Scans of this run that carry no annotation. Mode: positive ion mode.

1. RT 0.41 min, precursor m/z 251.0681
85.027 90
128.994 49
145.051 222
146.996 66
154.909 61
157.004 43
158.038 49
163.006 101
171.047 72
177.042 66
186.035 75
188.022 55
194.981 72
197.055 66
198.928 55
202.019 66
204.060 98
208.956 46
209.963 84
214.023 75
226.005 78
229.086 58
234.953 283
235.952 64
238.951 87
242.069 61
251.067 999

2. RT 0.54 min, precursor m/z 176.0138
84.958 553
97.101 303
106.990 446
128.953 410
129.016 589
130.065 214
134.935 428
144.979 517
148.046 375
150.017 999
153.954 464
156.965 321
158.001 660
164.049 428
166.067 500
170.042 446
176.013 838

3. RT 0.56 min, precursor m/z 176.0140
84.957 555
106.991 833
121.066 583
124.994 777
135.115 777
138.967 666
142.011 777
145.017 888
147.989 722
149.020 555
150.027 999
156.950 833
157.011 666
176.010 500

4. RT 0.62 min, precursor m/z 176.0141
84.959 363
106.021 382
106.992 999
134.941 400
135.005 618
147.044 400
148.028 509
150.010 472
156.964 927
157.034 472
157.958 709
158.007 436
158.969 418
172.996 491
176.015 581

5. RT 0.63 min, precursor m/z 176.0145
97.971 340
124.995 352
131.998 227
140.959 261
142.086 148
149.000 182
150.047 261
152.025 250
156.961 999
157.020 238
158.956 340
159.068 386
170.040 500
170.958 295
176.016 647

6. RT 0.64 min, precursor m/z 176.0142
106.990 152
110.072 224
134.984 240
138.950 192
145.038 184
154.057 200
156.961 999
156.992 216
157.959 320
158.002 783
164.047 264
172.947 160
176.013 799

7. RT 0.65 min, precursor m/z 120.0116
96.995 311
120.011 999

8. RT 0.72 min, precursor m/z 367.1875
115.050 98
130.064 93
143.038 121
145.052 84
148.122 112
160.075 322
175.067 121
175.086 93
203.096 84
213.122 159
215.052 79
229.098 107
253.011 149
268.900 117
269.025 121
276.034 107
283.186 103
284.923 98
288.941 140
297.067 126
299.984 103
301.955 117
306.854 112
307.942 140
321.049 140
322.098 89
322.133 112
323.877 238
328.894 126
334.955 117
348.045 131
357.081 89
363.074 93
365.099 103
365.146 215
367.190 999

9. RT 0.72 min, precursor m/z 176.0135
115.054 370
116.975 351
122.019 610
128.943 278
140.945 296
149.046 481
152.953 647
156.961 999
158.965 592
159.001 500
160.037 351
171.981 426
172.865 351
172.959 573

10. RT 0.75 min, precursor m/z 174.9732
84.959 68
106.980 50
111.115 78
128.021 93
130.041 90
133.092 43
152.991 59
158.005 121
158.960 87
160.965 62
165.005 62
169.006 74
170.038 93
171.996 87
174.972 999

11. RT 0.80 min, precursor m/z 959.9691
166.039 115
188.088 96
195.998 119
233.032 119
274.695 73
293.027 96
307.994 101
321.922 137
342.943 78
439.018 92
453.953 78
456.034 105
486.381 87
506.984 82
518.856 110
565.979 87
568.318 78
629.813 170
656.358 110
677.965 115
705.534 124
737.258 78
739.875 82
768.834 105
789.973 133
791.399 78
793.256 101
793.808 73
825.826 101
834.950 78
920.764 82
922.005 953
944.013 87
950.502 87
957.975 82
959.965 999

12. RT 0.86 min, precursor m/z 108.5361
96.008 470
98.512 999

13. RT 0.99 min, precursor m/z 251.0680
135.948 47
137.022 109
151.042 74
174.998 102
190.038 71
193.126 81
198.938 47
200.938 96
211.020 71
212.992 65
216.931 59
221.956 68
230.937 71
231.250 124
233.136 74
234.014 65
234.945 372
236.024 59
239.906 47
251.071 999

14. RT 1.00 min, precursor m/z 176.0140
106.993 436
129.018 239
130.087 253
147.042 310
152.954 394
156.963 999
157.959 352
157.975 352
158.057 253
176.016 661

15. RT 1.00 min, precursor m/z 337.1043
115.845 34
120.083 43
127.995 54
141.087 39
142.939 43
143.066 75
144.987 49
145.049 58
147.045 62
163.059 41
181.051 60
188.054 39
202.133 51
209.049 26
216.998 45
226.008 86
233.073 43
237.029 51
247.016 75
248.967 47
263.090 36
263.969 69
267.035 54
274.976 28
276.914 39
290.979 39
292.030 41
293.033 39
294.917 64
312.889 62
315.069 49
319.235 28
331.862 39
335.131 84
335.229 28
337.105 999

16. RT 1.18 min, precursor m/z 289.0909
76.038 117
90.981 177
106.034 117
116.067 85
148.049 77
169.002 64
174.967 72
176.047 77
177.046 105
201.985 125
204.943 81
214.062 72
215.055 121
228.110 48
229.082 137
234.953 121
238.075 133
243.093 85
244.963 48
251.072 141
259.095 85
267.000 81
267.042 93
271.093 137
275.083 165
277.071 113
282.926 64
285.005 117
289.092 999

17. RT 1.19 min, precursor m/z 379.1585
97.027 9
105.030 13
127.036 12
137.026 12
145.043 9
150.089 11
157.104 10
162.992 10
202.088 10
212.981 9
215.093 17
216.978 9
217.105 34
218.110 16
220.119 112
222.015 10
229.002 9
233.026 31
233.149 12
253.976 10
309.149 11
311.179 10
313.017 10
313.149 28
315.039 12
316.066 11
326.960 9
331.981 11
333.052 15
336.930 12
337.375 15
360.375 11
367.968 10
376.905 12
377.153 23
379.158 999

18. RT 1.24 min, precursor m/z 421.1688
97.025 46
120.052 46
121.103 56
124.994 43
133.003 61
137.056 48
138.032 43
138.057 61
148.872 72
151.042 45
154.046 45
177.005 67
184.047 50
189.043 45
193.079 43
194.116 45
198.954 50
202.090 45
216.075 52
233.092 48
241.121 46
271.009 91
271.071 52
277.061 50
298.102 41
301.980 52
323.107 48
330.009 41
363.001 41
363.128 78
373.064 59
377.068 71
390.037 41
390.121 46
407.077 56
421.169 999

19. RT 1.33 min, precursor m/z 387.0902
122.050 65
143.005 76
145.011 63
145.029 178
146.056 52
159.031 69
163.021 72
163.039 65
167.002 56
167.139 58
168.078 61
173.004 54
175.039 52
176.982 52
177.056 999
178.060 156
188.142 82
207.017 59
220.018 61
225.042 61
227.877 69
239.078 61
245.087 74
253.093 52
266.079 63
271.049 121
297.030 69
327.165 59
337.090 61
343.019 58
349.115 56
355.291 65
385.120 97
385.153 59
385.290 59
387.087 992

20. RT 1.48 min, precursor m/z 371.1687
105.015 196
105.030 116
110.093 91
116.070 130
120.051 102
127.038 260
129.058 105
130.084 333
131.088 116
134.037 91
144.047 116
145.027 123
146.036 95
151.058 91
152.006 102
173.119 126
177.056 638
177.111 98
179.002 105
193.117 161
203.179 112
208.099 140
209.095 98
234.003 105
261.042 119
270.986 105
327.156 375
328.023 102
328.162 140
330.893 95
335.128 105
337.093 116
340.131 137
354.895 147
362.691 119
371.171 999

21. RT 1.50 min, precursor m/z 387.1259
105.034 43
145.030 129
149.061 40
177.056 999
178.059 84
343.139 62
387.127 185

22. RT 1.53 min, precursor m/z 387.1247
145.028 145
149.056 45
177.055 999
178.058 117
301.125 41
343.139 204
387.128 724

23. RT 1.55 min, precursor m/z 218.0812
98.976 61
105.032 389
132.047 66
132.971 63
137.097 66
141.069 61
150.988 39
155.103 72
159.000 69
161.014 36
162.008 52
170.051 50
177.004 138
178.996 61
193.058 52
197.055 91
200.045 91
200.064 55
205.076 97
206.978 58
211.015 121
214.931 44
218.084 999

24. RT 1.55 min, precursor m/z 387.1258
93.067 42
105.032 42
109.027 77
117.034 99
119.051 52
128.042 42
141.054 52
145.028 340
150.070 57
161.026 44
169.092 50
177.055 999
178.061 92
181.062 40
187.009 42
221.050 44
228.069 42
246.066 85
272.078 44
303.114 57
334.067 44
343.113 61
344.881 46
361.421 42
368.654 45
371.132 40
377.075 46
385.105 50
385.204 46
385.262 40
387.125 356

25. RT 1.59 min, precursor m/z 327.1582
105.033 147
129.101 77
145.071 85
155.031 62
155.083 88
171.052 108
185.058 90
191.035 70
195.062 132
201.049 80
211.063 72
213.088 134
227.072 147
238.061 72
239.065 188
240.078 119
241.050 119
241.086 101
243.062 93
245.087 85
245.118 111
255.062 114
259.090 65
267.273 72
271.095 279
273.074 65
275.043 85
282.038 70
282.111 65
285.009 77
285.115 168
287.125 65
297.116 142
311.188 83
325.123 114
327.160 999

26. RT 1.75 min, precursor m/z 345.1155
107.087 70
109.027 72
145.047 67
163.065 82
163.111 130
167.073 94
167.101 104
181.118 60
190.060 60
205.067 75
210.957 65
211.068 89
214.981 77
215.101 72
233.038 75
243.183 75
246.067 75
248.065 65
263.238 79
269.083 87
272.082 60
288.067 60
295.062 63
296.074 60
296.127 67
301.276 72
311.052 113
320.021 67
320.064 79
320.866 67
326.078 79
330.110 82
339.174 70
343.096 75
343.127 77
345.119 999

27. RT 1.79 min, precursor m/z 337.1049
86.098 54
97.063 56
115.023 67
121.064 47
127.039 52
139.012 56
145.041 52
164.017 40
167.101 31
179.017 36
193.044 38
195.054 47
207.046 47
228.058 65
242.898 38
243.087 67
245.058 40
258.076 72
258.889 31
261.160 56
262.974 31
271.031 36
273.103 34
288.877 88
292.087 38
294.934 54
296.843 50
304.042 110
305.075 43
307.091 65
312.935 119
313.924 77
315.909 97
335.071 47
335.216 88
337.105 999

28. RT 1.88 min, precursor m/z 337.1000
97.027 33
105.073 36
145.047 52
145.067 38
147.001 38
147.122 41
167.066 39
171.051 44
185.035 58
192.065 46
197.160 44
204.007 33
218.030 55
229.090 35
230.037 66
236.954 47
239.068 39
239.728 35
255.047 41
264.293 63
269.090 39
285.046 41
287.042 47
290.053 44
292.049 38
293.107 38
294.911 39
295.059 57
312.927 49
314.080 46
315.091 122
318.112 46
321.064 44
329.798 54
335.124 35
337.101 999

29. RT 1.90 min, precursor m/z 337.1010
106.037 317
117.033 523
128.983 381
145.028 397
165.053 460
171.070 349
175.047 412
177.053 349
189.126 301
190.129 381
199.147 460
201.096 365
215.119 381
219.172 270
228.030 571
229.093 412
230.031 666
232.066 412
241.044 444
243.053 270
251.022 460
258.132 286
259.051 476
262.297 270
265.073 286
273.109 333
276.910 539
294.917 349
295.905 333
310.070 381
312.922 999
317.062 333
317.929 270
327.161 349
334.121 397
335.121 714

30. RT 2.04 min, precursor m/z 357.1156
86.096 43
130.090 89
135.110 47
146.033 61
148.047 89
162.038 42
163.115 45
165.126 40
167.028 45
179.106 43
182.997 43
183.064 75
186.047 59
197.111 122
198.098 43
204.055 40
210.993 42
216.040 56
221.056 56
225.105 64
227.058 43
239.064 43
239.120 40
248.057 75
248.942 40
256.020 57
266.115 36
267.123 40
270.028 38
285.026 43
287.922 38
289.048 43
320.078 45
336.113 52
355.178 59
357.115 999

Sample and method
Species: Citrus sinensis
Mass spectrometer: maXis 4G
Preparation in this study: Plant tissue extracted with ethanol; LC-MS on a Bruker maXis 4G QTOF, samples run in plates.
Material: Leaf
Strain: Parson Brown
Health: Sick
Hlb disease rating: 4.5
Genotype: rootstock: Sour Orange
Title: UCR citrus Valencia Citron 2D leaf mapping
